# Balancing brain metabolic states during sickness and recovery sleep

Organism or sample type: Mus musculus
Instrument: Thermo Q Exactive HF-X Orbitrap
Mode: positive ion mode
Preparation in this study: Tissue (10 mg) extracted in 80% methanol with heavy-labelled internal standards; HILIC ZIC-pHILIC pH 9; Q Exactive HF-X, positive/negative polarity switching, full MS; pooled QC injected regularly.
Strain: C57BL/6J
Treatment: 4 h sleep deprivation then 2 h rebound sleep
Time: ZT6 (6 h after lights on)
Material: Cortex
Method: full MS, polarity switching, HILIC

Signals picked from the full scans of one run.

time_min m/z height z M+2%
8.62 126.0219 6.0e8 - -
8.64 258.1219 6.3e6 - -
8.66 133.0736 2.8e7 - -
8.67 132.0729 2.7e7 - -
8.69 90.0549 6.0e7 1 -
8.69 132.0886 3.9e7 - -
8.69 132.0718 1.7e7 - -
8.71 132.0793 5.0e7 1 8
8.71 132.0640 4.6e7 - -
8.71 114.0661 2.6e7 1 -
8.71 132.0851 1.1e7 - -
8.71 132.0712 7.6e6 - -
8.73 133.0800 2.9e8 1 1
8.73 132.0736 5.3e7 - -
8.73 132.0895 4.1e7 - -
8.73 132.0673 1.1e7 - -
8.73 132.0489 6.9e6 - -
8.75 263.1460 1.5e8 1 1
8.75 132.0797 5.3e7 1 59
8.75 132.0808 3.2e7 - -
8.77 133.0737 7.3e7 1 -
8.79 132.0889 4.6e7 1 8
8.79 132.0653 2.3e7 1 -
8.79 132.0695 7.7e6 - -
8.80 348.0699 1.4e8 1 1
8.80 132.0825 1.3e7 - -
8.80 132.0496 6.9e6 - -
8.82 132.0644 4.7e7 1 -
8.82 132.0682 1.5e7 - -
8.82 132.0816 1.2e7 - -
8.82 132.0859 1.1e7 - -
8.86 90.0549 3.2e7 - -
8.88 129.0659 7.5e7 1 -
8.88 130.0500 5.5e7 - -
8.90 132.0895 1.0e7 - -
8.92 308.0907 4.0e8 1 4
8.92 179.0485 7.1e6 - -
8.93 148.0796 8.8e7 - -
8.93 664.1157 4.7e7 1 5
8.93 147.0724 8.8e6 - -
8.93 101.0709 8.8e6 - -
8.93 147.0612 7.7e6 - -
8.95 332.5614 5.4e7 2 -
8.97 84.0444 1.5e8 - -
8.97 123.0552 7.1e6 - -
8.97 130.0524 6.9e6 1 71
8.99 148.0603 1.2e8 - -
8.99 147.0798 1.7e7 1 78
8.99 102.0549 1.5e7 - -
8.99 130.0378 6.7e6 - -
9.01 148.0794 1.2e8 1 1
9.01 131.0532 5.3e7 1 -
9.01 101.0709 1.9e7 1 -
9.01 147.0911 1.7e7 - -
9.01 147.0619 1.4e7 - -
9.01 147.0640 8.9e6 - -
9.01 130.0619 8.1e6 - -
9.01 293.1451 7.8e6 1 -
9.03 147.0729 2.0e7 - -
9.03 147.0791 1.5e7 1 88
9.03 147.0899 9.1e6 - -
9.03 147.0808 8.2e6 - -
9.05 130.0499 8.7e8 1 -
9.05 85.0477 8.9e6 - -
9.05 147.0629 8.1e6 1 -
9.06 102.0549 3.1e7 - -
9.06 190.0709 9.8e6 1 -
9.08 104.0705 2.1e8 - -
9.08 101.0710 1.2e7 - -
9.08 146.0926 7.7e6 - -
9.10 148.0603 1.0e9 1 1
9.10 84.0444 1.3e8 - -
9.10 87.0440 5.1e7 - -
9.10 154.0742 7.1e6 - -
9.12 86.0600 1.1e8 - -
9.12 360.1495 1.3e7 1 -
9.12 490.1761 1.1e7 1 -
9.14 148.0604 8.1e8 1 1
9.14 104.0706 7.4e8 1 1
9.14 84.0444 1.0e8 - -
9.18 104.0705 8.5e8 1 -
9.18 86.0600 1.2e8 1 -
9.18 105.0739 4.2e7 1 -
9.18 69.0335 1.3e7 - -
9.21 104.0620 6.3e6 - -
9.23 87.0440 8.9e7 - -
9.23 146.1175 8.7e7 1 -
9.23 176.1028 1.0e7 1 -
9.23 367.1389 9.2e6 1 -
9.23 88.0392 8.7e6 - -
9.27 184.0733 9.1e8 1 1
9.27 158.1539 5.1e7 1 -
9.29 177.0586 7.0e7 1 -
9.29 88.0393 6.6e7 - -
9.31 134.0447 3.9e8 1 -
9.31 158.0447 1.9e8 1 1
9.31 106.0498 7.3e7 - -
9.31 216.0631 6.2e7 1 1
9.32 134.0448 4.4e8 1 -
9.32 180.0687 8.5e6 - -
9.34 176.0553 1.0e9 1 1
9.34 104.0704 4.2e7 - -
9.34 116.0342 1.8e7 1 -
9.36 134.0447 5.0e8 1 1
9.36 158.0448 2.0e8 1 1
9.36 88.0393 7.4e7 1 -
9.36 309.0925 3.0e7 1 2
9.36 130.0499 2.9e7 - -
9.36 281.0976 1.3e7 1 -
9.36 198.0372 1.3e7 1 -
9.36 74.0236 1.2e7 - -
9.36 76.0393 8.1e6 - -
9.36 139.0552 7.0e6 - -
9.38 106.0498 7.5e7 1 -
9.38 110.0570 7.2e6 - -
9.40 227.1137 4.5e7 1 -
9.45 165.0880 2.0e7 - -
9.47 118.0611 1.7e7 1 -
9.47 262.0504 7.0e6 - -
9.49 98.9841 1.5e7 - -
9.49 114.0913 8.4e6 - -
9.51 173.0210 2.6e7 1 -
9.57 176.1029 3.2e7 1 1
9.57 489.1141 1.9e7 1 3
9.57 276.1188 1.7e7 1 1
9.57 325.0427 1.0e7 1 1
9.60 110.0712 1.0e7 - -
9.64 104.0705 1.2e7 - -
9.66 560.0784 1.8e7 1 3
9.68 241.1293 7.8e7 1 -
9.68 110.0712 1.9e7 1 -
9.70 114.0913 9.2e6 - -
9.74 249.0451 6.7e6 1 7
9.75 212.0432 3.7e7 1 1
9.75 118.0862 6.7e6 - -
9.77 212.0950 1.0e8 1 4
9.79 232.1290 1.7e7 1 -
9.83 428.0362 7.2e7 1 2
9.83 142.0263 9.6e6 - -
9.83 149.0233 7.1e6 - -
9.87 349.0540 8.8e6 1 -
9.87 569.0552 8.4e6 1 3
9.87 137.0458 6.9e6 1 -
9.89 399.1441 1.8e7 1 3
9.94 142.0264 7.9e7 1 1
9.94 283.0452 2.0e7 1 1
9.98 142.0264 7.9e7 1 1
10.07 198.0972 3.0e7 1 1
10.07 279.0473 1.7e7 1 2
10.07 98.9841 1.5e7 - -
10.07 416.8600 6.4e6 1 4
10.09 114.0913 8.3e6 - -
10.15 233.1131 8.9e6 1 -
10.17 233.1494 9.7e6 - -
10.20 104.0705 9.3e6 - -
10.22 233.1494 1.7e7 1 -
10.24 447.0671 8.4e6 1 2
10.30 114.0914 7.9e6 - -
10.34 114.0913 8.6e6 - -
10.35 104.0705 8.6e6 - -
10.45 405.0089 8.7e6 1 3
10.49 104.0705 7.8e6 - -
10.54 508.0025 2.6e7 1 3
10.56 364.0648 2.0e7 1 1
10.69 277.1029 1.4e7 1 1
10.77 130.0499 6.8e6 - -
10.79 305.0976 4.5e7 1 2
10.79 148.0604 1.2e7 1 -
10.83 178.9752 1.1e7 - -
10.84 176.9899 8.1e6 - -
10.84 280.9935 7.9e6 - -
10.84 176.9752 6.3e6 1 -
10.86 352.9348 5.7e8 1 2
10.86 193.9977 4.3e8 1 1
10.86 528.8987 7.9e7 1 3
10.86 217.9977 5.7e7 1 1
10.86 704.8624 2.0e7 1 5
10.86 199.9871 1.8e7 1 -
10.86 369.9614 1.3e7 - -
10.86 880.8262 7.1e6 1 7
10.88 176.9711 1.1e9 1 1
10.88 177.9744 1.3e7 - -
10.88 98.9841 9.9e6 - -
10.90 158.9607 3.4e7 - -
10.92 176.9759 7.5e6 - -
10.96 307.0830 8.6e6 2 -
10.96 176.9899 8.3e6 - -
10.97 98.9841 9.7e6 - -
11.01 114.0913 8.6e6 - -
11.10 178.9753 7.1e6 - -
11.12 114.0913 8.8e6 - -
11.14 149.0233 6.3e6 - -
11.14 118.0862 6.3e6 - -
11.18 104.1069 1.6e7 - -
11.22 104.1069 6.4e7 - -
11.36 104.1069 2.1e8 1 -
11.42 118.0862 6.7e6 - -
11.44 210.0608 1.5e7 1 1
11.48 114.0913 9.0e6 - -
11.48 149.0233 6.8e6 - -
11.53 217.9977 1.4e7 - -
11.53 104.0705 6.2e6 - -
11.55 322.9924 7.5e6 1 2
11.98 149.0234 6.8e6 - -
12.19 149.0234 7.1e6 - -
12.22 114.0913 9.0e6 - -
12.24 189.1597 2.4e7 1 -
12.30 212.0950 6.0e7 - -
12.37 114.0913 9.3e6 - -
12.43 217.9977 9.4e6 - -
12.45 149.0234 7.3e6 - -
12.78 149.0234 7.1e6 - -
12.82 114.0914 1.0e7 - -
12.90 161.1285 7.5e6 1 -
12.90 118.0862 7.4e6 - -
13.14 114.0913 9.7e6 - -
13.42 114.0914 9.3e6 - -
13.51 212.0950 5.9e7 - -
13.51 147.1128 8.8e6 1 -
13.57 149.0234 7.7e6 - -
13.64 114.0914 9.8e6 - -
13.72 257.9326 1.0e7 - -
13.83 337.8988 1.0e7 - -
13.91 212.0950 5.7e7 - -
13.94 175.1191 3.7e7 1 -
13.96 185.1272 2.8e7 - -
14.02 193.9978 4.4e7 - -
14.32 118.0862 7.1e6 - -
14.37 114.0913 9.5e6 - -
14.66 114.0913 1.0e7 - -
14.77 193.9978 4.2e7 - -
14.86 212.0951 5.5e7 - -
14.86 193.9978 4.2e7 - -
14.88 114.0914 8.9e6 - -
14.92 212.0950 5.3e7 - -
14.97 118.0862 6.7e6 - -
15.03 193.9978 4.0e7 - -
15.31 114.0914 9.5e6 - -
15.42 118.0862 6.5e6 - -
15.50 149.0234 8.3e6 - -
15.54 212.0951 5.5e7 - -
15.67 114.0914 9.5e6 - -
15.74 374.9168 8.6e6 1 2
15.78 198.9532 2.4e7 - -
15.80 242.9169 6.3e6 - -
15.84 128.9535 1.5e7 - -
15.84 242.9170 8.6e6 - -
15.86 264.8989 6.3e6 - -
15.99 220.9351 1.1e7 1 -
16.01 128.9535 1.1e8 1 1
16.01 168.9461 2.0e7 1 1
16.01 234.9178 1.7e7 1 1
16.01 274.9101 1.3e7 1 2
16.01 114.0914 9.6e6 - -
16.01 340.8819 7.5e6 1 -
16.04 144.9275 9.5e6 - -
16.12 144.9275 2.1e7 1 7
16.16 78.9557 7.6e6 - -
16.19 160.9014 2.3e7 1 14
16.27 94.9296 5.0e7 - -
16.27 96.9277 8.5e6 - -
16.29 176.8753 6.0e7 1 22
16.29 250.0509 8.7e6 - -
16.31 94.9296 4.7e7 - -
16.48 252.8828 7.7e6 - -
16.49 114.0914 8.2e6 - -
16.53 214.9270 1.3e7 - -
16.66 176.9712 7.3e7 - -
16.68 212.0951 5.0e7 - -
16.68 193.9978 3.1e7 - -
16.78 198.9531 1.0e7 - -
16.83 176.9712 7.8e7 1 -
16.87 114.0913 9.7e6 - -
17.04 114.0913 9.9e6 - -
17.06 212.0950 5.4e7 - -
17.08 193.9978 3.4e7 1 -
17.15 176.9712 8.6e7 - -
17.26 114.0913 9.0e6 - -
17.38 114.0913 8.2e6 - -
17.45 114.0913 9.1e6 - -
17.60 193.9978 3.4e7 - -
17.70 114.0914 8.1e6 - -
17.73 114.0913 9.1e6 - -
17.94 114.0913 8.8e6 - -
18.03 114.0913 8.6e6 - -
18.26 528.8987 8.0e6 - -
18.41 176.9712 9.5e7 - -
18.41 193.9978 3.3e7 - -
18.41 118.0862 6.4e6 - -
18.47 114.0914 7.9e6 - -
18.52 114.0913 9.5e6 - -
18.54 118.0862 6.2e6 - -
18.56 212.0950 6.1e7 1 5
18.73 193.9978 3.3e7 - -
18.73 114.0913 9.1e6 - -
18.82 352.9348 4.5e7 - -
19.32 114.0913 8.3e6 - -
19.32 516.4255 6.9e6 1 5
19.33 338.3413 8.0e6 1 2
19.35 114.0913 7.4e6 - -
19.51 114.0913 8.1e6 - -
19.64 114.0913 8.1e6 - -
19.87 114.0913 7.7e6 - -
19.91 114.0913 7.4e6 - -
20.10 114.0914 7.4e6 - -
20.31 114.0913 7.2e6 - -
20.35 114.0913 7.5e6 - -
20.58 124.0869 6.4e6 - -
20.60 114.0913 7.4e6 - -
20.62 128.1069 6.8e6 - -
20.77 128.1069 7.3e6 - -
20.99 124.0869 7.5e6 - -
21.12 124.0869 7.6e6 - -
21.12 114.0913 7.2e6 - -
21.18 114.0914 7.4e6 - -
21.25 114.0913 7.6e6 - -
21.37 128.1070 7.2e6 - -
21.58 114.0913 7.9e6 - -
21.60 124.0869 8.9e6 - -
21.60 128.1069 8.1e6 - -
21.68 114.0914 7.5e6 - -
21.89 114.0913 8.1e6 - -
21.89 128.1069 7.8e6 - -
21.91 124.0870 7.8e6 - -
22.04 114.0913 7.9e6 - -
22.19 114.0913 7.9e6 - -
22.19 124.0870 7.6e6 - -
22.25 114.0913 7.6e6 - -
22.36 114.0913 8.2e6 - -
22.50 114.0913 8.5e6 - -
22.52 128.1069 7.6e6 - -
22.54 124.0871 7.6e6 - -
22.65 124.0871 7.5e6 - -
22.75 124.0870 7.7e6 - -
22.84 114.0914 8.4e6 - -
22.88 212.0950 1.6e7 - -
22.94 114.0914 8.5e6 - -
23.15 114.0913 8.7e6 - -
23.15 124.0870 8.0e6 - -
23.26 114.0913 8.3e6 - -
23.36 114.0913 9.0e6 - -
23.36 124.0869 8.2e6 - -
23.36 128.1069 8.1e6 - -
23.55 212.0950 1.9e7 - -
23.63 114.0914 8.1e6 - -
23.63 128.1070 7.2e6 - -
23.68 114.0913 9.2e6 - -
23.68 124.0870 8.3e6 - -
23.68 128.1070 8.0e6 - -
23.78 114.0913 8.9e6 - -
23.78 124.0869 8.3e6 - -
23.91 114.0913 8.6e6 - -
24.01 212.0950 2.0e7 - -
24.18 114.0913 8.8e6 - -
24.27 124.0870 9.1e6 - -
24.37 114.0913 8.9e6 - -
24.54 128.1071 7.0e6 - -
24.64 128.1070 7.5e6 - -
24.85 124.0870 8.8e6 - -
24.86 114.0913 8.9e6 - -
25.06 124.0870 8.0e6 - -
25.15 114.0914 8.7e6 - -
25.25 124.0869 9.6e6 - -
25.40 114.0913 9.4e6 - -
25.49 128.1069 8.4e6 - -
25.55 124.0869 8.9e6 - -
25.61 114.0913 9.0e6 - -
25.74 114.0913 9.4e6 - -
25.93 114.0913 9.0e6 - -
